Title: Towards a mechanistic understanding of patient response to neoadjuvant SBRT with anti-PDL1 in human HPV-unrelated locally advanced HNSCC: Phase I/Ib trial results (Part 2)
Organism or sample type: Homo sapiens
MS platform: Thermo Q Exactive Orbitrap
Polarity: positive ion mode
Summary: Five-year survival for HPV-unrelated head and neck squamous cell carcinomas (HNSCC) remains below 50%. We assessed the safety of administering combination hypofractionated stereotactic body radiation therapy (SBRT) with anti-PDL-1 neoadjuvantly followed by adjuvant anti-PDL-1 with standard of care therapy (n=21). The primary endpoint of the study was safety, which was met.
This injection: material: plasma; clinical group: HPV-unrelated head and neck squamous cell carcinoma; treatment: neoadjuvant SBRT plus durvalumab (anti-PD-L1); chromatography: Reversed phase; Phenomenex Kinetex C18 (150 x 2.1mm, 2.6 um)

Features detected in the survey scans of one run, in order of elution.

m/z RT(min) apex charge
220.118 1.13 2.7e4 -
209.153 1.13 2.2e4 -
99.014 1.14 2.7e4 -
81.053 1.15 1.6e5 -
120.026 1.15 4.6e4 -
185.154 1.15 2.1e4 -
88.503 1.16 4.2e4 -
97.065 1.16 2.4e4 -
112.076 1.16 2.2e4 -
235.169 1.16 2.1e4 -
103.095 1.16 8.1e4 -
100.014 1.16 8.1e4 -
133.930 1.16 6.2e4 -
157.994 1.16 4.3e4 -
133.097 1.16 3.3e4 -
134.081 1.16 1.9e4 -
122.547 1.17 8.3e4 -
338.016 1.17 6.5e4 -
290.978 1.17 2.3e4 -
195.138 1.17 2.1e4 -
187.984 1.17 2.1e4 -
211.131 1.17 2.0e4 -
88.023 1.18 3.5e4 -
138.055 1.18 3.0e4 -
83.037 1.18 2.4e4 -
101.011 1.18 2.2e4 -
119.014 1.18 2.1e4 -
117.959 1.18 1.9e5 -
201.008 1.18 1.2e5 -
109.515 1.18 9.0e4 -
397.071 1.18 7.1e4 -
155.993 1.18 3.1e4 -
96.515 1.18 2.9e4 -
118.065 1.18 2.9e4 -
203.066 1.18 2.6e4 -
87.092 1.20 2.3e5 -
351.020 1.20 3.8e4 -
151.075 1.20 2.3e4 -
137.096 1.20 2.1e4 -
200.012 1.20 1.9e4 -
354.041 1.21 3.3e5 1
393.001 1.21 1.1e5 -
349.007 1.21 1.1e5 -
489.958 1.21 4.0e4 -
127.075 1.21 3.7e4 -
153.033 1.21 3.1e4 -
116.524 1.21 2.4e4 -
201.972 1.21 2.2e4 -
359.007 1.21 2.1e4 -
125.107 1.21 1.7e5 -
369.024 1.21 1.7e5 -
378.040 1.21 1.6e5 -
355.024 1.21 1.4e5 -
199.029 1.21 1.0e5 -
388.046 1.21 9.0e4 -
224.076 1.21 7.5e4 -
242.034 1.21 7.2e4 -
252.071 1.21 6.1e4 -
140.962 1.21 4.8e4 -
128.118 1.21 4.7e4 -
87.044 1.21 4.1e4 -
133.101 1.21 3.4e4 -
144.043 1.21 3.4e4 -
493.995 1.21 3.2e4 -
157.097 1.21 3.1e4 -
70.013 1.21 3.0e4 -
156.077 1.21 3.0e4 -
138.980 1.21 2.6e4 -
185.154 1.21 2.6e4 -
235.169 1.21 2.5e4 -
101.011 1.21 2.4e4 -
118.978 1.21 2.4e4 -
135.117 1.21 2.2e4 -
199.001 1.22 3.0e4 -
110.009 1.22 2.9e4 -
95.044 1.22 3.2e4 -
181.122 1.22 2.3e4 -
101.011 1.23 2.8e4 -
123.080 1.23 2.4e4 -
83.536 1.24 2.6e4 -
174.012 1.25 2.3e4 -
129.018 1.25 2.2e4 -
195.138 1.25 1.9e4 -
111.092 1.25 4.8e4 -
99.014 1.25 4.0e4 -
88.039 1.27 1.1e5 -
126.103 1.27 1.0e5 -
99.055 1.27 6.8e4 -
100.087 1.27 4.5e4 -
94.545 1.27 2.4e4 -
119.014 1.27 1.9e4 -
119.081 1.27 7.2e4 -
352.046 1.27 4.6e4 -
155.993 1.27 4.1e4 -
86.084 1.27 2.8e4 -
181.122 1.27 2.1e4 -
209.154 1.27 1.8e4 -
105.091 1.27 1.7e4 -
70.029 1.28 5.5e4 -
221.994 1.28 2.0e4 -
